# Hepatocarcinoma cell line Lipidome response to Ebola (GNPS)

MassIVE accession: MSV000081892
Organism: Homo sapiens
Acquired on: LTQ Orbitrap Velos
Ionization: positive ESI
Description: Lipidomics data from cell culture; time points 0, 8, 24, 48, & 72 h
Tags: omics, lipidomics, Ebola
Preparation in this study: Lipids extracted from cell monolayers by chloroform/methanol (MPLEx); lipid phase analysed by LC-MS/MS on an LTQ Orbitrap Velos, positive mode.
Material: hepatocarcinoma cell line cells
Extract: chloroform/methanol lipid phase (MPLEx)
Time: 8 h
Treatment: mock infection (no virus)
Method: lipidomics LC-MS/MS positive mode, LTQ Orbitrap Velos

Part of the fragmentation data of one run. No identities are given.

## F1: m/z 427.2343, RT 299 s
mass:
123.122 183.106 185.169 269.208 295.154 297.154 315.234 339.277 353.296 367.394 381.246 391.429 409.328 410.218
norm. int.:
126 236 282 130 156 368 400 171 160 283 267 120 999 131

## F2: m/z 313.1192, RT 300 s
mass:
83.033 171.178 174.995 181.172 195.055 207.213 225.148 227.118 239.085 253.191 257.064 267.161 277.199 295.180
norm. int.:
575 68 188 93 64 74 137 89 90 133 999 178 74 619

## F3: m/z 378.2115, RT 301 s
mass:
97.112 99.124 101.083 111.004 113.142 115.089 123.110 137.079 141.087 157.077 248.223 359.651 360.311 361.235
norm. int.:
319 607 336 377 375 548 341 204 331 370 470 304 999 433

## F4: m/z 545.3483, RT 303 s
mass:
209.082 283.092 355.049 359.162 372.216 415.129 425.321 443.218 457.301 487.395 509.458 510.313 527.245 528.318
norm. int.:
102 100 107 96 137 220 110 95 113 266 201 282 999 427

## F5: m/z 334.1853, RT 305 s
mass:
99.115 101.086 109.134 111.050 113.090 123.093 155.192 157.103 169.160 171.140 220.143 299.079 316.292 317.247
norm. int.:
152 176 192 80 176 99 78 187 389 221 88 237 548 999

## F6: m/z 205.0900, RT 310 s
mass:
95.075 104.132 109.143 119.071 121.113 123.119 135.146 149.062 159.208 161.184 163.136 164.075 177.208 188.234
norm. int.:
125 62 237 95 192 121 236 999 257 234 577 65 519 71

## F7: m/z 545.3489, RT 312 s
mass:
195.122 282.986 371.174 415.286 457.181 469.346 484.251 489.335 494.359 499.329 509.242 510.343 527.481 528.431
norm. int.:
99 101 137 238 267 166 100 168 106 120 281 200 999 206

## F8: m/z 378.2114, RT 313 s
mass:
95.076 99.110 113.138 115.113 123.149 141.097 157.171 159.167 171.202 231.156 248.189 343.218 360.269 361.168
norm. int.:
196 629 326 529 444 309 259 130 119 124 494 121 999 522

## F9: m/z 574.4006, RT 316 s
mass:
193.150 313.260 383.259 401.294 444.326 497.345 499.264 514.102 529.575 538.230 539.380 555.592 556.596 557.343
norm. int.:
92 92 115 95 147 144 133 110 85 139 629 193 731 999

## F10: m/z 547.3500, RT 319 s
mass:
311.322 361.250 362.243 377.331 417.347 459.337 485.475 487.331 511.275 512.234 515.328 528.343 529.382 530.345
norm. int.:
173 93 106 110 253 190 119 232 130 137 91 135 999 280

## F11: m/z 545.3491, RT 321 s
mass:
123.070 310.243 345.363 399.453 431.328 434.442 447.379 457.300 468.472 485.332 491.989 510.367 527.574 528.343
norm. int.:
292 447 363 280 272 245 295 199 207 278 192 186 999 250

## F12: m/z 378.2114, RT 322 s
mass:
95.088 99.036 111.080 113.115 139.160 157.128 231.144 248.141 318.292 321.208 322.250 342.894 360.346 361.202
norm. int.:
175 539 434 463 188 453 218 392 194 279 265 357 926 999

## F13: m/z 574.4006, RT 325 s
mass:
311.349 367.323 443.094 444.344 487.428 493.198 497.324 521.231 523.510 538.261 539.362 555.778 556.451 557.332
norm. int.:
77 59 68 122 72 64 105 76 81 79 340 275 999 785

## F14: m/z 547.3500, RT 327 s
mass:
311.311 362.292 417.351 459.365 487.198 488.382 489.333 501.474 503.563 511.391 512.419 529.434 530.449 538.684
norm. int.:
158 198 354 146 430 130 196 121 125 148 109 999 639 113

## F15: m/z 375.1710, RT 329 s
mass:
263.047 319.109 375.172
norm. int.:
471 999 602

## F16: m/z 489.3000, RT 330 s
mass:
114.999 147.836 153.105 319.110 321.115 350.681 375.170 376.175 377.178 382.387 389.880 432.239 433.242
norm. int.:
35 40 34 56 91 37 98 654 999 32 44 80 349

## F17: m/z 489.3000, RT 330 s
mass:
376.171 377.165 431.445 432.258 433.213
norm. int.:
72 118 68 368 999

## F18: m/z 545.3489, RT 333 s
mass:
154.060 181.007 197.164 247.260 253.075 267.193 359.381 371.348 433.365 445.398 471.547 499.761 527.442 528.360
norm. int.:
165 154 240 185 525 415 206 148 235 165 175 447 995 999

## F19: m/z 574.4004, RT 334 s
mass:
179.180 229.211 383.086 398.290 401.278 444.263 486.388 497.374 513.560 538.844 539.528 555.610 556.469 557.452
norm. int.:
45 37 58 48 68 61 38 72 37 64 264 145 534 999

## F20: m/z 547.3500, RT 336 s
mass:
239.244 311.277 362.752 374.195 443.280 459.381 473.265 487.475 488.396 489.353 511.460 515.544 529.447 530.443
norm. int.:
92 163 178 135 147 148 161 273 138 102 117 102 999 672

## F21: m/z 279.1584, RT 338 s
mass:
95.085 109.101 121.101 123.080 123.117 137.096 139.112 149.023 151.112 193.159 261.149 261.186 261.222 279.157
norm. int.:
91 176 146 92 109 346 151 999 107 86 115 142 213 751

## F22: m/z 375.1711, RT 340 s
mass:
263.047 319.109 375.172
norm. int.:
469 999 607

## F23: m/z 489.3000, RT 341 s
mass:
129.113 263.034 319.099 320.111 321.115 375.173 376.176 377.178 432.240 433.241
norm. int.:
37 62 48 64 86 104 601 999 129 327

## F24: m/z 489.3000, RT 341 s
mass:
376.201 377.177 431.451 432.306 433.237 471.257
norm. int.:
78 126 59 378 999 39

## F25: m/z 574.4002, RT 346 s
mass:
123.128 137.121 311.207 444.319 487.359 497.330 514.359 515.321 521.369 523.312 539.275 555.404 556.559 557.392
norm. int.:
67 67 62 140 76 74 70 65 80 59 432 115 528 999

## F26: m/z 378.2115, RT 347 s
mass:
97.135 99.073 101.137 111.094 113.032 141.121 157.106 248.167 318.174 321.044 322.208 359.343 360.295 361.192
norm. int.:
320 720 338 339 384 482 409 391 288 182 286 215 999 583

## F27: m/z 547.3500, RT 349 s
mass:
405.398 417.271 433.237 459.427 487.280 488.469 489.384 501.470 511.611 512.383 529.357 530.487 538.262 538.908
norm. int.:
72 180 73 116 203 61 84 121 74 72 999 339 67 63

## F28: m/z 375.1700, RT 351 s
mass:
263.047 319.109 375.172
norm. int.:
263 987 999

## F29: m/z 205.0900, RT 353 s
mass:
69.097 107.129 135.167 147.039 149.037 159.169 161.116 163.207 164.053 177.189 187.211
norm. int.:
41 53 133 81 999 65 58 285 36 239 648

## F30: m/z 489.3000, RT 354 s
mass:
114.137 159.871 176.887 283.111 319.134 320.112 321.115 375.174 376.175 377.178 400.315 432.237 433.241 471.344
norm. int.:
39 43 42 69 43 101 83 86 595 999 44 73 241 57

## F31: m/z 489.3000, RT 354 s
mass:
376.189 377.165 431.316 432.263 433.214 471.331
norm. int.:
87 119 67 412 999 55

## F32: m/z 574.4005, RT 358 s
mass:
123.111 157.104 335.406 389.445 487.517 497.400 499.457 514.435 516.382 529.494 539.438 556.299 557.373 565.943
norm. int.:
60 83 65 63 147 63 82 77 148 95 483 533 999 71

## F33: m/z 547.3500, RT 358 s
mass:
311.228 417.267 431.358 447.411 459.352 475.180 487.388 488.321 489.225 503.346 528.509 529.392 530.367 538.282
norm. int.:
88 247 130 79 111 87 344 126 246 94 162 999 519 576

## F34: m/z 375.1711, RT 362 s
mass:
263.047 319.109 375.172
norm. int.:
482 999 622

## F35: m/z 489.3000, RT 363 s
mass:
135.900 226.269 255.121 280.027 307.812 309.249 370.309 375.159 376.175 377.178 431.245 432.234 433.240 481.560
norm. int.:
40 37 50 33 43 43 42 138 558 999 42 89 330 42

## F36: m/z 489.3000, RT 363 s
mass:
376.189 377.228 431.235 432.306 433.272 433.922 471.493
norm. int.:
74 125 42 339 999 38 35

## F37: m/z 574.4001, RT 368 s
mass:
137.066 169.189 192.893 259.265 279.325 329.226 487.425 488.461 523.367 538.097 539.371 555.396 556.459 557.484
norm. int.:
158 157 146 188 160 145 715 367 183 205 310 152 147 999

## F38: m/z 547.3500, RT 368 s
mass:
335.362 377.073 384.374 408.335 431.413 485.732 487.402 488.352 489.330 501.346 503.454 529.356 530.448 538.306
norm. int.:
95 135 96 104 117 150 602 386 131 146 99 999 450 182

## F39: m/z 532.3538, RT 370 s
mass:
431.269 487.285 487.939 515.407
norm. int.:
289 999 31 99

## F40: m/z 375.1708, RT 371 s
mass:
263.047 319.109 375.172
norm. int.:
464 999 594

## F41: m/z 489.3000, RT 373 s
mass:
376.222 377.218 432.311 433.290 471.340 472.358
norm. int.:
67 117 351 999 87 179

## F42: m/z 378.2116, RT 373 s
mass:
97.056 99.066 101.094 111.128 113.019 115.073 123.047 141.020 157.044 248.103 322.160 359.399 360.347 361.199
norm. int.:
296 489 259 206 482 488 395 258 323 361 245 202 999 524

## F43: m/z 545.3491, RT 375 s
mass:
267.286 291.097 414.277 447.321 483.320 485.415 489.227 509.704 510.474 516.388 526.562 527.509 528.476 536.411
norm. int.:
434 315 249 350 225 674 209 294 512 477 241 999 619 288

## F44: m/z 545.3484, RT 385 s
mass:
123.081 211.141 355.279 415.323 457.385 485.289 487.241 499.522 501.238 509.286 510.433 526.464 527.421 528.436
norm. int.:
45 38 38 96 47 200 130 81 51 107 149 125 544 999

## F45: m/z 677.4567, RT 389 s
mass:
617.505 659.908 660.570
norm. int.:
867 126 999

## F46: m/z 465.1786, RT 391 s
mass:
331.188 377.138 387.227 409.142 433.213 447.379
norm. int.:
46 34 651 196 999 52

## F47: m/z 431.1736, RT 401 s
mass:
159.079 215.214 223.009 241.195 243.182 271.218 279.096 319.053 335.175 353.208 375.071 413.194
norm. int.:
45 163 40 140 64 409 158 186 980 81 999 102

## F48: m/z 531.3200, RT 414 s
mass:
123.079 255.248 341.228 390.292 401.245 443.302 471.388 473.344 485.360 495.411 496.413 512.539 513.431 514.328
norm. int.:
95 91 72 339 222 142 227 202 260 154 153 155 999 281

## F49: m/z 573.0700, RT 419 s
mass:
255.251 311.357 327.206 387.206 443.246 485.327 513.425 515.345 517.107 537.396 538.432 554.533 555.474 556.498
norm. int.:
108 108 168 90 195 124 160 135 369 197 97 423 999 184

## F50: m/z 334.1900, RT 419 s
mass:
119.086 120.089 121.092 212.237 213.241
norm. int.:
999 746 35 243 445

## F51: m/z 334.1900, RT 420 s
mass:
99.060 111.078 119.133 120.063 149.156 156.867 167.049 169.100 171.050 204.214 215.227 299.337 316.265 317.219
norm. int.:
254 130 999 881 137 199 166 143 374 190 128 214 756 662

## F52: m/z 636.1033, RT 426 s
mass:
184.124 449.418 506.359 521.456 547.442 573.663 575.459 576.397 577.400 578.444 600.654 617.506 618.599 619.370
norm. int.:
132 69 90 73 68 73 137 128 72 55 74 319 999 861

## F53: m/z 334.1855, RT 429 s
mass:
99.098 101.081 109.083 113.081 115.153 136.133 137.173 157.108 169.151 171.140 274.095 299.237 316.209 317.216
norm. int.:
161 218 183 203 254 229 139 167 304 311 130 285 829 999

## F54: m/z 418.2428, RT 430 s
mass:
123.148 275.144 331.401 357.345 359.232 361.286 363.157 373.435 375.342 383.238 384.213 400.368 401.332 402.199
norm. int.:
61 52 223 46 147 112 599 57 62 118 47 86 999 216

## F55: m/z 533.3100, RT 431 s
mass:
403.258 433.205 445.348 471.269 473.216 475.355 487.356 489.156 497.346 498.268 514.521 515.406 516.286 524.826
norm. int.:
198 92 144 126 298 152 120 122 143 84 171 999 179 213

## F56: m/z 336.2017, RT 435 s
mass:
99.122 121.155 123.157 164.062 218.171 222.153 248.304 276.167 278.338 294.266 301.254 308.279 318.224 319.175
norm. int.:
47 43 91 59 49 72 55 84 70 50 71 73 999 265

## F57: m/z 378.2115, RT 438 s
mass:
97.132 99.058 101.058 111.152 113.022 123.072 139.178 141.054 157.072 248.208 343.289 359.335 360.299 361.207
norm. int.:
266 390 163 205 267 203 136 233 271 290 151 222 999 606

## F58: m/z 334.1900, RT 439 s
mass:
119.086 120.089 121.092 212.237 213.241 215.257
norm. int.:
999 705 40 190 320 54

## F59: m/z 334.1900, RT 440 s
mass:
119.055 120.113 121.071 170.939 212.239 213.210 216.246 246.289 316.314 317.272
norm. int.:
879 613 54 55 479 999 34 31 147 114

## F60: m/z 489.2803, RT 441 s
mass:
123.040 359.284 401.239 427.472 429.372 431.327 433.164 443.440 445.298 453.405 470.410 471.345 472.276 480.900
norm. int.:
44 82 269 45 126 170 172 77 68 84 134 999 341 208
